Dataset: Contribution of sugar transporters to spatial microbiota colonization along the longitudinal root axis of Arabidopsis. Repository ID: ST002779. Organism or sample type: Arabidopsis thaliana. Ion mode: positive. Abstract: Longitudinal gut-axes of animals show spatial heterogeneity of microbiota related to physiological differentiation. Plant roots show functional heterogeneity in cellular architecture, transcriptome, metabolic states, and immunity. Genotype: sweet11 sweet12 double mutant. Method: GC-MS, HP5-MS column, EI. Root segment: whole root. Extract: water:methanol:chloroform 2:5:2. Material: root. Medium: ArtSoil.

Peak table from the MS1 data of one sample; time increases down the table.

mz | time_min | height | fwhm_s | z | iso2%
142.1 | 19.96 | 9.3e3 | 2 | - | -
292.1 | 19.96 | 8.6e3 | 2 | - | -
173.0 | 19.96 | 7.9e3 | 2 | - | -
102.0 | 19.96 | 7.4e3 | 2 | - | -
116.0 | 19.96 | 6.8e3 | 2 | - | -
339.0 | 19.96 | 6.4e3 | 2 | - | -
156.1 | 19.96 | 6.1e3 | 2 | - | -
242.1 | 19.96 | 5.7e3 | 2 | - | -
463.2 | 19.96 | 5.4e3 | 2 | - | -
359.1 | 19.96 | 5.3e3 | 2 | - | -
464.2 | 19.96 | 4.4e3 | 2 | 1 | -
202.0 | 19.96 | 4.3e3 | 2 | - | -
373.1 | 19.96 | 4.2e3 | 2 | - | -
234.1 | 19.96 | 4.1e3 | 2 | - | -
151.0 | 19.96 | 4.1e3 | 2 | - | -
187.0 | 19.96 | 4.0e3 | 2 | - | -
577.2 | 19.96 | 4.0e3 | 2 | 1 | -
85.0 | 19.96 | 3.9e3 | 2 | - | -
228.1 | 19.96 | 3.7e3 | 2 | - | -
467.2 | 19.96 | 3.4e3 | 2 | 1 | 23
377.1 | 19.96 | 3.0e3 | 2 | - | -
250.9 | 19.96 | 2.6e3 | 2 | - | -
353.1 | 19.96 | 2.5e3 | 2 | - | -
278.1 | 19.96 | 2.4e3 | 2 | - | -
88.0 | 19.96 | 2.3e3 | 2 | - | -
178.0 | 19.96 | 2.1e3 | 2 | - | -
179.0 | 19.96 | 2.1e3 | 2 | - | -
299.0 | 19.96 | 1.8e3 | 3 | - | -
491.0 | 19.96 | 1.8e3 | 2 | 1 | 30
405.1 | 19.96 | 1.8e3 | 2 | 1 | -
194.9 | 19.96 | 1.7e3 | 3 | - | -
310.4 | 19.96 | 1.7e3 | 2 | - | -
466.2 | 19.96 | 1.7e3 | 1 | - | -
287.1 | 19.96 | 1.5e3 | 2 | - | -
579.2 | 19.96 | 1.5e3 | 2 | - | -
505.1 | 19.97 | 1.1e4 | 2 | 1 | 17
325.0 | 19.97 | 9.9e3 | 2 | 1 | -
399.0 | 19.97 | 6.6e3 | 2 | 1 | -
433.1 | 19.97 | 6.6e3 | 2 | 1 | -
289.1 | 19.97 | 5.6e3 | 2 | - | -
417.1 | 19.97 | 5.5e3 | 2 | 1 | 21
475.0 | 19.97 | 4.9e3 | 2 | - | -
461.0 | 19.97 | 4.8e3 | 2 | 1 | -
489.1 | 19.97 | 4.5e3 | 2 | 1 | -
374.1 | 19.97 | 4.1e3 | 2 | - | -
263.1 | 19.97 | 4.1e3 | 2 | - | -
280.1 | 19.97 | 3.7e3 | 2 | - | -
413.1 | 19.97 | 3.6e3 | 2 | 1 | -
535.0 | 19.97 | 3.3e3 | 2 | 1 | -
459.0 | 19.97 | 3.3e3 | 2 | 1 | -
476.0 | 19.97 | 3.3e3 | 1 | 1 | 26
340.0 | 19.97 | 2.8e3 | 1 | - | -
384.9 | 19.97 | 2.4e3 | 1 | - | -
473.0 | 19.97 | 2.0e3 | 2 | - | -
310.9 | 19.97 | 1.8e3 | 2 | 1 | -
330.0 | 19.97 | 1.6e3 | 1 | - | -
225.0 | 19.97 | 1.6e3 | 2 | - | -
537.0 | 19.97 | 1.6e3 | 1 | 1 | 27
533.0 | 19.97 | 1.5e3 | 2 | 1 | -
128.1 | 19.98 | 1.7e3 | 1 | - | -
197.0 | 19.98 | 4.8e3 | 2 | 1 | -
213.1 | 20.01 | 3.3e3 | 2 | 1 | -
83.0 | 20.01 | 3.2e3 | 2 | - | -
95.0 | 20.01 | 2.8e3 | 2 | - | -
98.0 | 20.01 | 2.6e3 | 2 | - | -
159.0 | 20.01 | 2.4e3 | 2 | - | -
201.1 | 20.02 | 6.7e3 | 2 | 1 | -
329.2 | 20.02 | 4.0e3 | 2 | 1 | -
111.1 | 20.02 | 3.7e3 | 2 | - | -
145.1 | 20.02 | 3.4e3 | 2 | - | -
97.0 | 20.02 | 3.4e3 | 2 | - | -
71.0 | 20.02 | 3.1e3 | 2 | - | -
247.1 | 20.02 | 3.0e3 | 2 | 1 | -
91.0 | 20.02 | 2.3e3 | 3 | - | -
70.0 | 20.02 | 2.2e3 | 2 | - | -
112.0 | 20.02 | 1.8e3 | 2 | - | -
313.2 | 20.02 | 5.4e3 | 2 | 1 | -
84.0 | 20.02 | 1.8e3 | 2 | - | -
82.0 | 20.02 | 1.6e3 | 2 | - | -
139.1 | 20.02 | 1.8e3 | 2 | - | -
97.1 | 20.10 | 4.5e3 | 2 | - | -
145.0 | 20.10 | 4.1e3 | 2 | - | -
201.1 | 20.10 | 9.0e3 | 2 | 1 | -
313.3 | 20.10 | 7.8e3 | 2 | 1 | 12
117.0 | 20.10 | 7.6e3 | 2 | - | -
213.1 | 20.10 | 4.6e3 | 2 | 1 | -
159.0 | 20.10 | 3.8e3 | 2 | - | -
95.1 | 20.10 | 3.7e3 | 2 | - | -
113.1 | 20.10 | 2.9e3 | 2 | - | -
169.0 | 20.10 | 2.9e3 | 2 | - | -
231.0 | 20.10 | 2.8e3 | 2 | - | -
91.0 | 20.10 | 2.6e3 | 3 | - | -
229.1 | 20.10 | 2.6e3 | 2 | - | -
82.0 | 20.10 | 2.0e3 | 3 | - | -
228.1 | 20.10 | 1.9e3 | 2 | - | -
170.0 | 20.10 | 1.8e3 | 2 | - | -
131.0 | 20.11 | 8.8e3 | 2 | - | -
329.2 | 20.11 | 6.3e3 | 2 | 1 | -
71.1 | 20.11 | 4.8e3 | 2 | - | -
247.1 | 20.11 | 3.8e3 | 2 | 1 | -
143.0 | 20.11 | 3.5e3 | 2 | - | -
85.1 | 20.11 | 3.4e3 | 2 | - | -
139.1 | 20.11 | 2.9e3 | 2 | - | -
70.0 | 20.11 | 2.6e3 | 2 | - | -
172.0 | 20.11 | 2.6e3 | 2 | - | -
297.2 | 20.11 | 2.4e3 | 2 | - | -
215.1 | 20.11 | 2.1e3 | 2 | 1 | -
246.1 | 20.11 | 2.1e3 | 2 | - | -
469.4 | 20.11 | 2.1e3 | 2 | 1 | -
171.0 | 20.11 | 2.1e3 | 2 | - | -
123.0 | 20.11 | 1.8e3 | 2 | - | -
129.0 | 20.11 | 7.9e3 | 2 | - | -
83.0 | 20.11 | 5.2e3 | 2 | - | -
98.1 | 20.11 | 3.2e3 | 2 | - | -
112.1 | 20.11 | 2.9e3 | 2 | - | -
173.0 | 20.11 | 2.9e3 | 2 | - | -
157.0 | 20.11 | 2.7e3 | 2 | - | -
84.0 | 20.11 | 2.5e3 | 2 | - | -
204.1 | 20.11 | 9.8e3 | 2 | - | -
111.1 | 20.11 | 6.9e3 | 2 | - | -
132.0 | 20.11 | 4.0e3 | 2 | - | -
156.0 | 20.11 | 3.4e3 | 2 | - | -
81.1 | 20.11 | 2.6e3 | 3 | - | -
109.1 | 20.11 | 2.3e3 | 2 | - | -
99.0 | 20.11 | 2.2e3 | 2 | - | -
116.0 | 20.11 | 1.5e3 | 2 | - | -
206.1 | 20.11 | 1.5e3 | 3 | - | -
185.1 | 20.11 | 5.2e3 | 2 | 1 | 19
386.2 | 20.11 | 2.3e3 | 2 | 1 | -
296.1 | 20.11 | 1.8e3 | 2 | - | -
367.3 | 20.12 | 1.6e3 | 2 | 1 | -
295.1 | 20.33 | 4.3e3 | 2 | 1 | 19
369.1 | 20.33 | 2.4e3 | 2 | 1 | 29
222.0 | 20.33 | 2.2e3 | 2 | - | -
221.1 | 20.33 | 7.7e3 | 2 | - | -
222.9 | 20.33 | 1.5e3 | 2 | 1 | -
173.0 | 20.36 | 2.0e3 | 1 | - | -
97.0 | 20.37 | 1.7e3 | 5 | - | -
399.3 | 20.46 | 1.8e3 | 1 | 1 | -
361.1 | 20.52 | 3.1e3 | 2 | 1 | 29
242.0 | 20.52 | 2.7e3 | 2 | - | -
314.1 | 20.52 | 1.8e3 | 2 | - | -
218.0 | 20.53 | 3.8e3 | 3 | - | -
451.1 | 20.53 | 3.5e3 | 2 | 1 | 23
178.9 | 20.53 | 2.0e3 | 2 | - | -
373.0 | 20.53 | 1.7e3 | 2 | - | -
389.0 | 20.54 | 1.9e3 | 2 | - | -
156.0 | 20.54 | 1.9e3 | 3 | - | -
348.1 | 20.54 | 1.9e3 | 2 | - | -
71.1 | 20.57 | 8.6e3 | 2 | - | -
98.0 | 20.57 | 4.8e3 | 2 | - | -
97.0 | 20.57 | 3.5e3 | 2 | - | -
139.1 | 20.57 | 3.0e3 | 2 | - | -
157.0 | 20.57 | 2.0e3 | 4 | - | -
121.0 | 20.57 | 1.6e3 | 2 | - | -
70.1 | 20.58 | 1.0e4 | 2 | - | -
112.1 | 20.58 | 9.8e3 | 2 | - | -
83.0 | 20.58 | 6.3e3 | 1 | - | -
113.1 | 20.58 | 5.0e3 | 2 | 1 | -
84.1 | 20.58 | 4.1e3 | 2 | - | -
143.1 | 20.58 | 3.5e3 | 2 | - | -
203.0 | 20.58 | 3.4e3 | 2 | - | -
297.2 | 20.58 | 2.6e3 | 2 | 1 | -
158.1 | 20.58 | 2.2e3 | 1 | - | -
166.0 | 20.58 | 2.2e3 | 2 | - | -
125.0 | 20.58 | 2.1e3 | 2 | - | -
111.1 | 20.58 | 1.9e3 | 2 | - | -
82.0 | 20.58 | 1.9e3 | 2 | - | -
315.1 | 20.58 | 1.9e3 | 2 | - | -
184.1 | 20.58 | 1.9e3 | 2 | - | -
67.0 | 20.58 | 1.8e3 | 3 | - | -
271.0 | 20.58 | 1.6e3 | 2 | - | -
361.2 | 20.58 | 1.1e4 | 2 | 1 | 19
202.1 | 20.58 | 3.6e3 | 4 | - | -
169.0 | 20.58 | 2.1e3 | 2 | - | -
117.0 | 20.58 | 4.8e3 | 3 | - | -
116.0 | 20.58 | 1.8e3 | 2 | - | -
161.0 | 20.59 | 1.6e3 | 2 | - | -
319.1 | 20.66 | 1.7e3 | 3 | - | -
217.1 | 20.67 | 1.2e4 | 2 | 1 | 14
271.0 | 20.67 | 2.6e3 | 2 | - | -
189.0 | 20.67 | 1.9e3 | 2 | - | -
494.2 | 20.67 | 1.6e3 | 2 | - | -
169.0 | 20.67 | 2.5e3 | 2 | - | -
243.1 | 20.67 | 2.0e3 | 2 | - | -
245.0 | 20.67 | 1.7e3 | 2 | - | -
333.0 | 20.67 | 1.6e3 | 2 | - | -
117.0 | 20.71 | 7.9e3 | 2 | 1 | -
132.0 | 20.72 | 4.8e3 | 2 | - | -
425.4 | 20.72 | 5.3e3 | 1 | 1 | 11
361.2 | 20.72 | 4.9e3 | 2 | 1 | 20
129.0 | 20.72 | 4.3e3 | 2 | - | -
440.4 | 20.72 | 1.5e3 | 1 | 1 | -
145.1 | 20.72 | 4.8e3 | 3 | - | -
87.0 | 20.73 | 1.9e3 | 3 | - | -
325.0 | 20.74 | 6.5e3 | 2 | - | -
248.9 | 20.74 | 2.4e3 | 3 | 1 | -
219.1 | 20.74 | 2.2e3 | 3 | - | -
384.9 | 20.74 | 1.8e3 | 2 | 1 | -
326.9 | 20.74 | 1.0e4 | 2 | 1 | 30
279.0 | 20.74 | 6.1e3 | 2 | - | -
205.0 | 20.74 | 6.0e3 | 2 | - | -
416.0 | 20.74 | 4.7e3 | 2 | - | -
399.0 | 20.74 | 4.5e3 | 2 | - | -
461.0 | 20.74 | 3.6e3 | 2 | 1 | -
489.0 | 20.74 | 3.4e3 | 2 | - | -
280.1 | 20.74 | 2.7e3 | 2 | - | -
413.0 | 20.74 | 2.7e3 | 2 | - | -
206.1 | 20.74 | 2.6e3 | 3 | - | -
325.9 | 20.74 | 2.5e3 | 2 | - | -
459.0 | 20.74 | 2.4e3 | 2 | - | -
535.0 | 20.74 | 2.3e3 | 2 | 1 | -
353.0 | 20.74 | 2.2e3 | 1 | - | -
400.0 | 20.74 | 2.0e3 | 1 | - | -
250.9 | 20.74 | 2.0e3 | 2 | - | -
414.0 | 20.74 | 1.6e3 | 2 | - | -
459.9 | 20.74 | 1.5e3 | 1 | - | -
505.1 | 20.74 | 1.2e4 | 2 | 1 | 16
401.0 | 20.74 | 1.1e4 | 2 | 1 | 29
415.0 | 20.74 | 1.0e4 | 2 | - | -
265.0 | 20.74 | 7.6e3 | 2 | 1 | -
339.0 | 20.74 | 5.3e3 | 2 | 1 | -
475.0 | 20.74 | 3.8e3 | 2 | 1 | -
417.1 | 20.74 | 3.1e3 | 2 | - | -
359.0 | 20.74 | 2.8e3 | 2 | 1 | -
490.0 | 20.74 | 1.8e3 | 2 | - | -
487.1 | 20.74 | 1.6e3 | 2 | 1 | -
463.0 | 20.74 | 1.5e3 | 1 | 1 | 19
577.1 | 20.75 | 2.1e3 | 2 | 1 | -
96.9 | 20.77 | 1.7e3 | 6 | - | -
204.1 | 20.85 | 5.8e3 | 2 | - | -
361.1 | 20.85 | 3.8e3 | 2 | 1 | 20
97.0 | 20.92 | 2.0e3 | 6 | - | -
361.1 | 20.94 | 3.9e3 | 2 | 1 | 16
156.0 | 20.98 | 2.0e3 | 3 | - | -
451.1 | 20.99 | 2.9e3 | 2 | - | -
452.0 | 20.99 | 1.5e3 | 1 | 1 | -
361.1 | 21.00 | 3.4e3 | 2 | 1 | -
169.0 | 21.01 | 1.5e3 | 2 | - | -
204.1 | 21.04 | 6.1e3 | 2 | - | -
197.0 | 21.05 | 2.5e3 | 2 | - | -
221.0 | 21.10 | 7.8e3 | 2 | 1 | 18
295.1 | 21.11 | 4.5e3 | 2 | 1 | 23
369.1 | 21.11 | 3.0e3 | 2 | 1 | 23
109.1 | 21.11 | 3.1e3 | 2 | - | -
70.1 | 21.11 | 3.0e3 | 2 | - | -
113.0 | 21.11 | 2.4e3 | 2 | - | -
125.0 | 21.11 | 1.7e3 | 2 | - | -
266.1 | 21.11 | 1.7e3 | 2 | - | -
201.1 | 21.12 | 1.0e4 | 2 | 1 | 11
129.1 | 21.12 | 6.2e3 | 2 | - | -
111.1 | 21.12 | 6.2e3 | 2 | - | -
117.0 | 21.12 | 5.9e3 | 2 | - | -
213.1 | 21.12 | 5.3e3 | 1 | 1 | -
83.0 | 21.12 | 5.2e3 | 2 | - | -
97.1 | 21.12 | 5.2e3 | 2 | - | -
247.1 | 21.12 | 5.1e3 | 2 | 1 | -
71.1 | 21.12 | 4.7e3 | 2 | - | -
145.1 | 21.12 | 4.6e3 | 2 | - | -
98.1 | 21.12 | 4.4e3 | 2 | - | -
95.0 | 21.12 | 4.0e3 | 2 | - | -
139.1 | 21.12 | 3.5e3 | 1 | - | -
159.0 | 21.12 | 3.4e3 | 2 | - | -
85.1 | 21.12 | 3.4e3 | 2 | - | -
143.0 | 21.12 | 3.1e3 | 2 | - | -
112.1 | 21.12 | 2.8e3 | 2 | - | -
84.1 | 21.12 | 2.6e3 | 2 | - | -
157.0 | 21.12 | 2.5e3 | 2 | - | -
99.0 | 21.12 | 2.4e3 | 2 | - | -
156.1 | 21.12 | 2.2e3 | 2 | - | -
325.2 | 21.12 | 2.2e3 | 2 | - | -
215.1 | 21.12 | 2.1e3 | 2 | - | -
154.1 | 21.12 | 1.9e3 | 2 | - | -
228.1 | 21.12 | 1.9e3 | 1 | - | -
185.0 | 21.12 | 1.8e3 | 2 | 1 | -
497.4 | 21.12 | 1.8e3 | 1 | 1 | -
169.1 | 21.12 | 1.7e3 | 2 | - | -
288.1 | 21.12 | 1.7e3 | 1 | 1 | -
341.2 | 21.12 | 7.7e3 | 2 | 1 | -
357.3 | 21.12 | 5.2e3 | 2 | 1 | 12
91.0 | 21.12 | 3.6e3 | 2 | - | -
132.0 | 21.12 | 2.8e3 | 2 | - | -
246.1 | 21.12 | 2.7e3 | 1 | - | -
82.0 | 21.12 | 2.6e3 | 2 | - | -
229.1 | 21.12 | 2.4e3 | 2 | - | -
123.1 | 21.12 | 2.2e3 | 2 | - | -
155.9 | 21.12 | 2.2e3 | 2 | - | -
172.0 | 21.12 | 2.1e3 | 1 | - | -
137.1 | 21.12 | 1.7e3 | 2 | - | -
173.0 | 21.12 | 2.1e3 | 2 | - | -
111.1 | 21.19 | 9.5e3 | 3 | - | -
97.1 | 21.19 | 7.5e3 | 3 | - | -
83.1 | 21.19 | 7.4e3 | 3 | - | -
213.1 | 21.19 | 6.7e3 | 2 | 1 | -
71.1 | 21.19 | 6.4e3 | 3 | - | -
159.0 | 21.19 | 6.2e3 | 2 | 1 | -
247.2 | 21.19 | 5.9e3 | 2 | 1 | -
145.0 | 21.19 | 5.7e3 | 2 | - | -
95.1 | 21.19 | 5.1e3 | 3 | - | -
98.1 | 21.19 | 5.0e3 | 3 | - | -
113.1 | 21.19 | 4.6e3 | 3 | - | -
246.1 | 21.19 | 4.0e3 | 2 | - | -
84.1 | 21.19 | 3.8e3 | 2 | - | -
231.1 | 21.19 | 3.7e3 | 2 | - | -
229.1 | 21.19 | 3.5e3 | 2 | - | -
109.1 | 21.19 | 3.4e3 | 3 | - | -
172.0 | 21.19 | 3.3e3 | 2 | - | -
169.1 | 21.19 | 3.2e3 | 2 | - | -
123.1 | 21.19 | 3.2e3 | 3 | - | -
173.0 | 21.19 | 3.1e3 | 3 | - | -
82.0 | 21.19 | 2.9e3 | 3 | - | -
157.0 | 21.19 | 2.8e3 | 3 | - | -
170.0 | 21.19 | 2.4e3 | 2 | - | -
154.0 | 21.19 | 2.2e3 | 3 | - | -
137.0 | 21.19 | 2.0e3 | 3 | - | -
110.0 | 21.19 | 1.8e3 | 3 | - | -
138.1 | 21.19 | 1.7e3 | 2 | - | -
128.0 | 21.19 | 1.5e3 | 4 | - | -
201.1 | 21.20 | 1.3e4 | 3 | 1 | 10
341.2 | 21.20 | 1.1e4 | 3 | 1 | -
131.0 | 21.20 | 8.5e3 | 2 | - | -
357.3 | 21.20 | 8.4e3 | 2 | 1 | 11
117.0 | 21.20 | 7.9e3 | 3 | 1 | -
129.0 | 21.20 | 7.4e3 | 3 | - | -
132.0 | 21.20 | 5.2e3 | 3 | - | -
70.1 | 21.20 | 4.9e3 | 2 | - | -
143.1 | 21.20 | 4.5e3 | 2 | - | -
81.0 | 21.20 | 3.8e3 | 3 | - | -
139.1 | 21.20 | 3.7e3 | 3 | - | -
325.2 | 21.20 | 3.3e3 | 3 | 1 | -
91.0 | 21.20 | 3.2e3 | 3 | - | -
228.1 | 21.20 | 3.0e3 | 2 | - | -
171.0 | 21.20 | 2.9e3 | 2 | - | -
215.1 | 21.20 | 2.9e3 | 2 | 1 | -
497.4 | 21.20 | 2.7e3 | 2 | 1 | 10
266.2 | 21.20 | 2.7e3 | 3 | - | -
125.0 | 21.20 | 2.2e3 | 4 | - | -
130.0 | 21.20 | 2.0e3 | 4 | - | -
133.9 | 21.20 | 1.7e3 | 11 | - | -
116.0 | 21.20 | 1.7e3 | 3 | - | -
85.1 | 21.20 | 4.7e3 | 3 | - | -
99.1 | 21.20 | 2.8e3 | 3 | - | -
72.1 | 21.20 | 1.7e3 | 4 | - | -
112.1 | 21.21 | 4.0e3 | 3 | - | -
356.2 | 21.21 | 1.5e3 | 3 | - | -
185.1 | 21.22 | 7.5e3 | 2 | 1 | 13
156.1 | 21.22 | 3.9e3 | 3 | - | -
67.0 | 21.22 | 2.7e3 | 3 | - | -
395.3 | 21.22 | 2.4e3 | 2 | - | -
324.2 | 21.22 | 3.5e3 | 2 | - | -
414.3 | 21.22 | 2.2e3 | 2 | - | -
150.0 | 21.22 | 1.5e3 | 3 | - | -
155.0 | 21.22 | 1.5e3 | 4 | - | -
232.0 | 21.28 | 2.0e3 | 5 | - | -
361.1 | 21.29 | 2.2e3 | 2 | 1 | -
206.1 | 21.40 | 3.3e3 | 2 | - | -
157.0 | 21.40 | 1.6e3 | 2 | - | -
143.0 | 21.40 | 1.5e3 | 3 | - | -
129.0 | 21.40 | 5.4e3 | 2 | - | -
179.0 | 21.40 | 4.9e3 | 2 | - | -
137.0 | 21.40 | 3.0e3 | 2 | - | -
189.0 | 21.40 | 2.7e3 | 2 | - | -
233.1 | 21.40 | 2.5e3 | 2 | - | -
361.1 | 21.40 | 2.4e3 | 2 | - | -
219.0 | 21.40 | 2.2e3 | 2 | - | -
159.0 | 21.40 | 2.0e3 | 2 | - | -
332.0 | 21.40 | 1.6e3 | 3 | - | -
243.0 | 21.40 | 1.6e3 | 3 | - | -
100.9 | 21.40 | 1.5e3 | 3 | - | -
93.0 | 21.40 | 1.5e3 | 4 | - | -
220.0 | 21.40 | 1.5e3 | 1 | - | -
205.1 | 21.40 | 7.7e3 | 2 | - | -
103.0 | 21.40 | 5.8e3 | 2 | - | -
218.1 | 21.40 | 4.3e3 | 3 | - | -
319.1 | 21.40 | 2.4e3 | 2 | 1 | 22
173.0 | 21.40 | 2.0e3 | 2 | 1 | -
206.0 | 21.46 | 2.7e3 | 2 | - | -
87.0 | 21.46 | 1.5e3 | 5 | - | -
267.0 | 21.47 | 1.3e4 | 2 | 1 | -
265.0 | 21.47 | 6.5e3 | 2 | - | -
325.0 | 21.47 | 5.7e3 | 2 | 1 | -
205.0 | 21.47 | 5.5e3 | 2 | - | -
402.0 | 21.47 | 3.9e3 | 2 | - | -
475.0 | 21.47 | 3.2e3 | 2 | 1 | -
403.0 | 21.47 | 3.0e3 | 2 | 1 | -
489.0 | 21.47 | 2.5e3 | 2 | 1 | -
353.0 | 21.47 | 2.3e3 | 2 | - | -
251.0 | 21.47 | 2.1e3 | 3 | - | -
266.0 | 21.47 | 2.0e3 | 2 | - | -
535.0 | 21.47 | 1.7e3 | 2 | 1 | -
505.1 | 21.47 | 1.1e4 | 2 | 1 | 13
415.0 | 21.47 | 9.7e3 | 2 | 1 | 29
327.0 | 21.47 | 9.3e3 | 2 | 1 | -
401.0 | 21.47 | 8.8e3 | 2 | - | -
279.0 | 21.47 | 5.4e3 | 2 | - | -
399.0 | 21.47 | 4.2e3 | 2 | 1 | -
339.0 | 21.47 | 4.2e3 | 2 | - | -
145.1 | 21.47 | 3.9e3 | 2 | - | -
280.1 | 21.47 | 3.1e3 | 2 | - | -
460.9 | 21.47 | 2.9e3 | 2 | 1 | 23
